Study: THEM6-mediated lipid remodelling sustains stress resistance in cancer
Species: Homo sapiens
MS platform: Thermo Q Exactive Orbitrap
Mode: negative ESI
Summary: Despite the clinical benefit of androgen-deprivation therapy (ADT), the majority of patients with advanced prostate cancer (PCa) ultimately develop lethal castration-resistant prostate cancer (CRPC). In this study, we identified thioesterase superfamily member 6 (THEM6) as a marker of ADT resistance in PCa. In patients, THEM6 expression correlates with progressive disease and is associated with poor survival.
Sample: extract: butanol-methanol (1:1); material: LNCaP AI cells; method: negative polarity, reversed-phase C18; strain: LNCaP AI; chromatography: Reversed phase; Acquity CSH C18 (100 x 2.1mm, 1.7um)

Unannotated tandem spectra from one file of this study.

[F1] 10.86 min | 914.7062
96.970; 100 / 540.324; 29 / 141.057; 28 / 601.823; 27 / 767.664; 27 / 273.152; 24 / 183.787; 23 / 200.835; 23

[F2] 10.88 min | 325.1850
325.185; 100 / 183.012; 2 / 133.004; 1 / 201.112; 1 / 223.930; 1 / 223.906; 1 / 291.747; 1 / 161.864; 1 / 66.044; 1 / 127.839; 1 / 122.905; 1

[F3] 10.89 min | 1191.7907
152.996; 100 / 281.249; 77 / 1191.789; 31 / 435.251; 26 / 699.494; 21 / 417.239; 11 / 96.970; 5

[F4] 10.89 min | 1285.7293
1187.759; 100 / 152.996; 34 / 255.233; 16 / 593.227; 16 / 831.459; 13 / 281.248; 11

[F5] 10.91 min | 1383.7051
1187.754; 100 / 152.996; 28 / 593.222; 8 / 281.248; 8 / 890.385; 7 / 720.611; 7 / 174.922; 6 / 1108.704; 6 / 194.946; 6 / 255.234; 6 / 374.299; 6

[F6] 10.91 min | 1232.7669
96.970; 100 / 1232.775; 12 / 749.175; 7 / 411.376; 7 / 1105.177; 6 / 765.469; 6 / 539.731; 6 / 162.095; 6

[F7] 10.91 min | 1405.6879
1187.753; 100 / 1307.714; 35 / 152.996; 34 / 1289.685; 19 / 831.463; 15 / 1038.621; 13 / 914.687; 10 / 331.128; 10 / 1164.059; 10 / 441.306; 10 / 432.846; 9 / 244.983; 9 / 306.302; 9

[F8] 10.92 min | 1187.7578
1187.762; 100 / 152.996; 90 / 281.248; 36 / 96.969; 35 / 831.471; 14 / 666.364; 13 / 825.072; 12 / 194.946; 12 / 1151.685; 11 / 941.275; 11 / 436.790; 11 / 508.352; 10 / 260.876; 10 / 598.576; 10 / 255.234; 10 / 329.146; 10 / 223.022; 10

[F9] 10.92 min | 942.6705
96.970; 100 / 78.959; 24 / 441.892; 14 / 940.316; 12 / 581.274; 11 / 359.086; 10 / 118.918; 10 / 189.887; 10 / 194.117; 10 / 92.962; 9 / 169.022; 9

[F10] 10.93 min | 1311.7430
1213.770; 100 / 152.996; 43 / 281.249; 35 / 593.224; 12 / 857.468; 9 / 1231.719; 8 / 297.195; 7 / 540.694; 6 / 959.872; 6 / 316.264; 6 / 100.992; 6

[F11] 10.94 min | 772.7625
460.818; 100 / 442.806; 94 / 478.829; 81 / 424.795; 76 / 96.970; 59 / 176.936; 24 / 576.808; 23 / 501.524; 21 / 251.838; 19 / 340.857; 17 / 97.106; 17 / 199.910; 17

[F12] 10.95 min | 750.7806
456.846; 100 / 420.826; 85 / 438.836; 54 / 96.969; 43 / 194.947; 39 / 216.928; 22 / 318.879; 14 / 336.884; 13 / 693.093; 11 / 275.341; 10 / 176.937; 10 / 231.039; 9 / 237.151; 9 / 61.929; 8

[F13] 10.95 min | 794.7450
544.758; 100 / 526.744; 93 / 562.769; 82 / 96.970; 80 / 598.783; 64 / 464.787; 63 / 712.962; 62 / 359.427; 61 / 112.893; 57 / 329.106; 57 / 155.910; 56 / 334.285; 53 / 147.862; 52 / 133.016; 52

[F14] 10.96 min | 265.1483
265.148; 100 / 96.960; 25 / 91.326; 1

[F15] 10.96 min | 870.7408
96.970; 100 / 576.804; 95 / 442.808; 90 / 460.817; 65 / 478.828; 62 / 301.176; 50 / 395.164; 48 / 74.957; 48 / 65.032; 35

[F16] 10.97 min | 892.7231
598.793; 100 / 544.749; 69 / 155.902; 57 / 130.061; 57 / 70.047; 56

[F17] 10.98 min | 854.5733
309.280; 100 / 756.599; 28 / 96.970; 7 / 464.317; 5 / 337.311; 5 / 541.229; 4 / 533.726; 4 / 716.603; 4

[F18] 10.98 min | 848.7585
456.849; 100 / 438.836; 83 / 420.825; 82 / 194.948; 57 / 281.248; 54 / 269.915; 52 / 87.862; 49 / 155.929; 49 / 96.970; 48 / 109.101; 47 / 617.501; 47 / 116.923; 47

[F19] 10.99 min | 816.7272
283.389; 100 / 718.812; 98 / 506.053; 88 / 159.034; 84 / 81.572; 81 / 121.824; 79 / 73.456; 71

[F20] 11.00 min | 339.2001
339.200; 100 / 96.970; 3 / 302.871; 3 / 200.921; 2 / 124.110; 2 / 73.036; 2

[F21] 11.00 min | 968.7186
194.946; 100 / 611.884; 96 / 469.966; 90 / 96.970; 82 / 123.155; 80 / 163.881; 72

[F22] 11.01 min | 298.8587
91.316; 100 / 245.376; 22 / 81.409; 19 / 158.340; 18 / 80.693; 18 / 52.467; 18 / 83.325; 17

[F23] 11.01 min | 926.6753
96.970; 100 / 78.959; 31

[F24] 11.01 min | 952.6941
96.970; 100 / 78.959; 39 / 583.221; 9 / 82.021; 6 / 130.130; 6

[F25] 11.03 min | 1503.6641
1187.760; 100 / 1307.692; 77 / 980.281; 18 / 1431.313; 16 / 539.220; 16 / 1289.693; 15 / 1188.792; 15 / 813.921; 13 / 288.856; 12 / 332.350; 12 / 281.251; 12 / 152.996; 12 / 104.955; 11

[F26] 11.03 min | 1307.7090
1187.754; 100 / 281.250; 18 / 152.996; 15 / 762.747; 12 / 593.223; 10 / 96.970; 9 / 206.950; 9 / 228.774; 9 / 417.241; 9

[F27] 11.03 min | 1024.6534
96.970; 100 / 78.959; 23 / 176.937; 8 / 616.829; 7 / 885.956; 7 / 651.878; 6 / 553.244; 6 / 79.899; 6 / 210.245; 6

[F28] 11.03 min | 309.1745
309.176; 100 / 96.960; 14 / 227.255; 3 / 79.969; 2 / 59.914; 2

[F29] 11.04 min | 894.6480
96.970; 100 / 78.959; 39 / 574.587; 8 / 216.948; 7 / 566.984; 7 / 767.764; 6 / 332.713; 6 / 115.080; 5 / 116.930; 5 / 64.970; 5

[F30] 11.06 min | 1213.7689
281.247; 100 / 1213.773; 73 / 152.996; 52 / 1010.429; 18 / 605.674; 18 / 310.115; 16 / 462.074; 13 / 196.052; 13

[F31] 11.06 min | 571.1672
473.190; 100 / 436.793; 6 / 491.197; 6 / 78.959; 5 / 318.878; 5 / 418.784; 5

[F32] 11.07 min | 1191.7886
152.996; 100 / 281.249; 88 / 435.252; 39 / 1191.788; 39 / 699.500; 21 / 417.242; 19

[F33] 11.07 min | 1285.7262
1187.754; 100 / 152.996; 27 / 281.248; 22 / 255.233; 17 / 593.229; 12 / 831.458; 5 / 747.515; 5

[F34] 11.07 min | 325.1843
325.185; 100 / 183.012; 3 / 306.095; 1 / 185.095; 1 / 242.227; 1 / 300.845; 1

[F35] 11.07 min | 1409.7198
1213.770; 100 / 281.248; 28 / 152.996; 12 / 593.228; 10 / 1035.028; 7 / 1190.972; 6 / 1083.195; 6 / 808.904; 6 / 515.581; 6 / 404.001; 6 / 999.395; 6 / 139.126; 5 / 412.702; 5 / 331.393; 5

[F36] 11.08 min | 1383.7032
1187.754; 100 / 152.995; 14 / 113.907; 13 / 107.077; 11 / 120.056; 11 / 113.032; 9

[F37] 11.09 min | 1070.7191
96.970; 100 / 78.959; 45

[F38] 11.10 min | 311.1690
311.169; 100 / 183.013; 2 / 216.009; 1 / 85.948; 1 / 144.970; 1

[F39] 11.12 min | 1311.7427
1213.768; 100 / 281.248; 45 / 152.996; 20 / 593.228; 9 / 1214.742; 7 / 857.481; 6 / 730.882; 5 / 1146.784; 5 / 187.015; 4

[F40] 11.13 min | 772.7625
442.809; 100 / 478.828; 81 / 460.817; 73 / 424.798; 61 / 96.970; 32 / 194.946; 23 / 522.768; 23 / 576.811; 20 / 186.887; 14 / 112.009; 13

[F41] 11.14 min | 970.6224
367.355; 100 / 785.609; 95 / 281.249; 61 / 152.996; 54 / 872.631; 39 / 503.356; 18 / 521.366; 17 / 301.149; 15 / 311.850; 13 / 251.235; 13 / 138.837; 13 / 174.127; 13 / 166.969; 13

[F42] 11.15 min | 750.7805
456.848; 100 / 420.826; 69 / 438.836; 48 / 96.970; 37 / 318.877; 20 / 194.946; 20 / 402.814; 15 / 216.929; 15 / 176.937; 11 / 327.901; 9 / 217.960; 8 / 61.076; 7

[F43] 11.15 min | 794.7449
562.764; 100 / 544.758; 40 / 464.789; 33 / 526.745; 32 / 660.163; 29 / 96.970; 27 / 182.874; 25 / 74.106; 23

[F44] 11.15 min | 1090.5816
894.624; 100 / 367.358; 85 / 152.996; 46 / 503.352; 42 / 872.645; 37 / 78.959; 36 / 861.862; 25 / 785.608; 24 / 962.640; 23 / 826.034; 23 / 89.115; 20 / 87.865; 20 / 113.122; 19 / 96.970; 19 / 143.866; 19

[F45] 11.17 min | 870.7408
460.823; 100 / 478.829; 46 / 194.946; 40 / 740.355; 33 / 96.970; 33 / 777.937; 32 / 461.524; 31 / 427.821; 29 / 67.041; 28 / 212.860; 27 / 96.987; 27 / 199.889; 27 / 70.066; 25

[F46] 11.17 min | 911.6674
96.970; 100 / 78.959; 32 / 799.678; 10

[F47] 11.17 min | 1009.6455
96.970; 100 / 78.959; 35 / 911.667; 21 / 799.674; 13 / 194.946; 4

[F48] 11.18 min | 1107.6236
96.969; 100 / 911.666; 70 / 78.959; 56 / 799.672; 25 / 194.946; 11 / 176.936; 10 / 520.226; 6 / 538.987; 6 / 278.988; 5 / 118.941; 5

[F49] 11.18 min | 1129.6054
216.929; 100 / 198.918; 79 / 96.970; 51 / 78.959; 23 / 1005.864; 5 / 798.505; 5 / 735.141; 5 / 459.132; 5 / 436.129; 5 / 444.325; 5 / 551.567; 4 / 200.892; 4

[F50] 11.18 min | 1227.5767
216.928; 100 / 198.918; 61 / 96.970; 35 / 314.907; 8 / 138.861; 5 / 1126.745; 4

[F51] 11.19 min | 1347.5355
300.866; 100 / 318.878; 97 / 336.888; 67 / 216.928; 35 / 96.970; 16 / 1301.449; 12 / 541.210; 11 / 606.518; 10 / 479.568; 10 / 616.453; 9 / 1134.783; 9 / 982.788; 9 / 816.209; 8 / 212.206; 8
